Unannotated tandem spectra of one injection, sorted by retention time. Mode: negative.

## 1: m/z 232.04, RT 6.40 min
168.08: 48; 232.04: 100

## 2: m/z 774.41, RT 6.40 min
121.41: 44; 126.91: 100; 214.90: 62; 334.82: 46; 398.73: 62
440.73: 44; 452.73: 38; 477.65: 52; 479.65: 46; 520.65: 52
522.66: 32; 524.65: 47; 614.56: 42; 774.41: 99

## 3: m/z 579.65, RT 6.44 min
126.91: 100; 252.75: 49

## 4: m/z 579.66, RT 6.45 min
126.91: 100; 499.72: 78

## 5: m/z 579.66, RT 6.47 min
126.91: 100; 419.82: 78

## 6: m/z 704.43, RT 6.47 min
126.91: 69; 250.75: 100; 252.76: 31; 292.83: 38; 354.74: 26
372.75: 45; 384.73: 35; 384.76: 62; 388.75: 28; 448.67: 33
450.67: 58; 452.66: 62; 454.66: 39; 544.57: 72

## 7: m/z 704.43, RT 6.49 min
126.91: 46; 248.76: 56; 250.75: 82; 252.75: 71; 372.74: 38
372.76: 37; 382.76: 45; 386.75: 38; 450.66: 81; 452.66: 100
454.66: 71; 462.67: 31; 542.58: 32; 544.57: 32

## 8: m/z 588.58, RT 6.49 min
126.90: 100; 230.82: 4; 250.76: 9; 252.75: 6; 268.92: 5
334.82: 7; 336.81: 8; 402.75: 6; 428.75: 14; 429.75: 5
430.74: 12; 509.66: 5; 585.09: 5; 588.58: 10

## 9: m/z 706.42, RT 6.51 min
126.91: 25; 250.76: 48; 252.75: 100; 254.75: 24; 370.73: 20
372.74: 39; 374.75: 46; 384.76: 26; 450.66: 38; 452.66: 93
454.66: 64; 464.66: 20; 544.57: 31; 706.43: 23

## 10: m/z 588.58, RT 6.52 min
126.91: 100; 250.76: 8; 266.90: 6; 304.83: 7; 334.82: 6
336.82: 10; 426.75: 8; 427.75: 10; 428.74: 11; 430.75: 11
434.47: 6; 506.67: 6; 508.67: 9; 509.67: 7

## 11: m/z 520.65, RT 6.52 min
126.91: 100

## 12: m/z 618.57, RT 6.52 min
126.91: 67; 162.74: 13; 195.69: 14; 292.83: 14; 320.82: 70
322.82: 22; 362.81: 23; 363.82: 24; 364.81: 31; 365.82: 100
366.81: 30; 367.82: 53

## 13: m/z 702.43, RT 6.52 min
126.91: 66; 248.75: 53; 250.75: 100; 252.75: 23; 370.74: 37
372.73: 30; 372.75: 22; 384.76: 19; 386.75: 19; 402.85: 18
450.67: 58; 452.66: 42; 462.66: 19; 584.62: 25

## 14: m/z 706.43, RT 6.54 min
126.91: 48; 250.75: 100; 252.75: 23; 372.73: 63; 372.76: 36
374.75: 30; 384.75: 50; 386.75: 33; 388.75: 30; 450.66: 29
452.66: 62; 454.66: 56; 456.66: 24; 544.57: 23

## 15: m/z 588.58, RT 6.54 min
126.91: 100; 256.89: 5; 266.91: 5; 428.74: 11; 430.74: 5
506.67: 4; 507.67: 5; 588.58: 7

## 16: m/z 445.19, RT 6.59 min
126.90: 100; 280.91: 28

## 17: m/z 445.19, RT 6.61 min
126.90: 100

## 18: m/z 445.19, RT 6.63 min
126.91: 100

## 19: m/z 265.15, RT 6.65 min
265.15: 100

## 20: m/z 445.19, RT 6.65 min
126.91: 100

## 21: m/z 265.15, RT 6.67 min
265.15: 100

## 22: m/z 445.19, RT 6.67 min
126.91: 100

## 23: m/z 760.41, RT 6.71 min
126.91: 91; 266.89: 48; 428.73: 21; 464.66: 34; 572.57: 22
574.59: 30; 650.49: 41; 652.49: 80; 680.48: 24; 730.42: 41
732.43: 50; 734.43: 53; 758.42: 29; 760.41: 100

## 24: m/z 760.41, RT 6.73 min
126.90: 47; 248.76: 19; 348.82: 22; 426.73: 28; 572.58: 24
574.58: 26; 650.50: 39; 652.50: 68; 654.50: 19; 732.41: 70
734.39: 19; 734.42: 42; 758.41: 31; 760.41: 100

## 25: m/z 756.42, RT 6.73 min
126.91: 44; 268.89: 31; 346.82: 48; 348.82: 55; 466.74: 33
547.08: 31; 570.59: 31; 648.49: 42; 648.50: 35; 650.49: 100
665.25: 36; 728.43: 43; 730.42: 85; 756.41: 64

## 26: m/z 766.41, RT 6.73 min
126.91: 100; 322.82: 52; 348.82: 23; 574.58: 25; 654.49: 31
656.48: 43; 657.50: 40; 658.47: 26; 684.51: 30; 736.42: 49
738.41: 41; 764.41: 58; 766.41: 40

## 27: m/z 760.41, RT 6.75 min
126.90: 39; 266.90: 36; 464.66: 29; 572.58: 42; 574.59: 27
650.49: 79; 652.50: 91; 654.49: 30; 654.50: 34; 730.43: 27
732.42: 59; 734.42: 35; 758.42: 37; 760.42: 100

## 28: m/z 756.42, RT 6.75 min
126.90: 70; 267.89: 48; 398.73: 34; 434.74: 41; 462.67: 47
648.49: 56; 650.50: 91; 728.43: 47; 730.42: 100; 756.39: 50
756.42: 56

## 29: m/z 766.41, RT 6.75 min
126.90: 80; 430.72: 54; 464.66: 55; 654.49: 80; 657.50: 41
736.41: 61; 738.41: 84; 764.42: 100; 766.41: 69

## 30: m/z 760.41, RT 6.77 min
126.90: 100; 348.82: 49; 400.73: 31; 410.73: 24; 426.73: 36
464.67: 59; 648.50: 28; 650.49: 52; 652.49: 69; 730.41: 24
732.43: 79; 734.41: 59; 758.41: 25; 760.41: 86

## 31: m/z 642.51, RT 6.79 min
126.91: 100; 292.83: 49; 294.82: 48; 318.83: 49; 320.82: 83
370.74: 69; 372.74: 71; 398.73: 39; 399.73: 42; 400.75: 81
402.75: 81; 482.73: 47

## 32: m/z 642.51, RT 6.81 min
116.93: 51; 126.91: 100; 292.83: 47; 320.82: 35; 322.82: 29
370.74: 40; 372.73: 46; 398.73: 37; 398.75: 31; 400.73: 33
400.75: 91; 402.75: 64; 482.65: 24; 482.67: 38

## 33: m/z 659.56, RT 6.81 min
126.91: 100; 250.76: 99; 252.75: 78; 254.75: 22; 497.73: 19

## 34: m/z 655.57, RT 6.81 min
126.90: 100; 248.76: 8; 250.75: 20

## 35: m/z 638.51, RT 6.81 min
126.90: 100; 292.83: 41; 398.73: 95; 398.76: 69; 400.75: 55
478.68: 45; 480.74: 49

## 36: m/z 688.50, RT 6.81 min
126.91: 100; 318.82: 11; 398.75: 23; 400.73: 9; 400.75: 50
402.74: 30; 480.67: 10; 566.65: 9; 606.64: 10

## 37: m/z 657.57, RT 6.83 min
126.91: 95; 240.83: 12; 248.76: 21; 250.75: 100; 252.75: 67
325.90: 18; 403.81: 10; 405.81: 13; 497.73: 18; 530.97: 19

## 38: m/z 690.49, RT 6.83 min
126.90: 100; 286.73: 10; 320.82: 17; 322.82: 15; 400.75: 59
402.75: 88; 403.75: 12; 404.75: 25; 405.75: 9; 448.74: 13
480.68: 10; 484.67: 14; 566.65: 16; 568.66: 10

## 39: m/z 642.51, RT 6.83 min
126.91: 100; 242.74: 22; 320.82: 21; 324.83: 18; 400.75: 36
402.75: 48; 480.74: 28; 482.74: 40

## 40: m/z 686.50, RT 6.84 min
126.90: 100; 227.14: 13; 284.74: 12; 319.84: 15; 320.82: 18
398.75: 26; 399.76: 15; 400.75: 44; 402.75: 25; 481.66: 12
530.59: 12

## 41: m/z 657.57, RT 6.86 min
126.91: 100; 248.75: 17; 250.75: 68; 252.75: 60; 405.80: 36
417.81: 15; 497.73: 14; 499.73: 19; 530.96: 22

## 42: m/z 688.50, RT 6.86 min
126.91: 95; 322.84: 43; 398.75: 48; 400.75: 100; 401.75: 29
402.75: 100; 480.67: 36; 481.67: 24; 482.68: 37; 482.74: 23

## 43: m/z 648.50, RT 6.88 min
126.90: 79; 248.76: 52; 250.76: 100; 252.75: 95; 254.75: 28
326.84: 19; 448.67: 19; 567.58: 22; 569.58: 23; 648.50: 41

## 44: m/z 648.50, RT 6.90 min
126.91: 45; 240.75: 16; 248.75: 17; 250.75: 80; 252.75: 100
254.75: 14; 448.66: 27; 450.67: 14; 569.57: 10; 646.50: 11
648.50: 19

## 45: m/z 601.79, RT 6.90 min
126.91: 100

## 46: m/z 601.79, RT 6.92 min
126.90: 100; 366.73: 66

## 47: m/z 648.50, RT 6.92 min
125.27: 15; 126.91: 63; 240.75: 14; 248.76: 13; 250.75: 100
252.75: 81; 254.75: 30; 323.00: 16; 446.67: 14; 454.53: 13
567.59: 22; 569.58: 15; 648.49: 13; 648.50: 12

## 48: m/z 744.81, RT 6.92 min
126.91: 29; 158.84: 8; 270.06: 9; 365.11: 10; 389.08: 11
421.10: 100; 422.11: 15; 423.11: 14; 425.25: 15; 458.03: 12
460.02: 10; 501.03: 18; 503.03: 27

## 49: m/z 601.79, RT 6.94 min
126.91: 100

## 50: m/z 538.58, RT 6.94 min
126.90: 100; 252.75: 70

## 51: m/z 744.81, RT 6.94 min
126.91: 21; 393.11: 12; 421.10: 100; 422.11: 13; 458.02: 8
460.01: 8; 460.03: 7; 501.03: 22; 503.03: 9

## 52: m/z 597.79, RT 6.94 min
126.90: 100; 240.83: 46; 472.74: 45

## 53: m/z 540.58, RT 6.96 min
126.91: 100; 214.87: 72

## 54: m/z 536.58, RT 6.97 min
126.90: 100

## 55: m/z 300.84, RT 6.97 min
241.22: 100

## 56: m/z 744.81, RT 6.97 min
126.90: 100; 421.10: 94; 422.11: 45; 501.03: 19; 503.03: 19

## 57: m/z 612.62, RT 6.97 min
126.91: 17; 248.76: 20; 250.75: 53; 252.75: 37; 276.80: 21
283.81: 28; 283.82: 27; 285.82: 30; 298.84: 61; 300.84: 100
302.83: 15; 330.74: 13; 442.64: 15; 538.58: 14

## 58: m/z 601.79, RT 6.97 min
126.90: 100; 250.75: 62; 252.75: 64; 254.75: 82; 300.82: 46
302.83: 29

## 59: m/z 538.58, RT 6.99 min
126.90: 100; 221.07: 72; 459.78: 55

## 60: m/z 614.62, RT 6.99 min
126.90: 24; 192.88: 21; 250.75: 23; 252.75: 69; 276.80: 18
283.82: 26; 285.81: 48; 287.81: 21; 298.84: 47; 300.84: 100
302.84: 54; 378.74: 16; 380.75: 18; 382.73: 15

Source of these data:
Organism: Asparagopsis taxiformis
Acquired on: Bruker timsTOF
Sample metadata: sampling year: 2023; time: Summer; material: gametophyte thalli; sample source: sample; temp: 28; site: Bat galim
Dataset: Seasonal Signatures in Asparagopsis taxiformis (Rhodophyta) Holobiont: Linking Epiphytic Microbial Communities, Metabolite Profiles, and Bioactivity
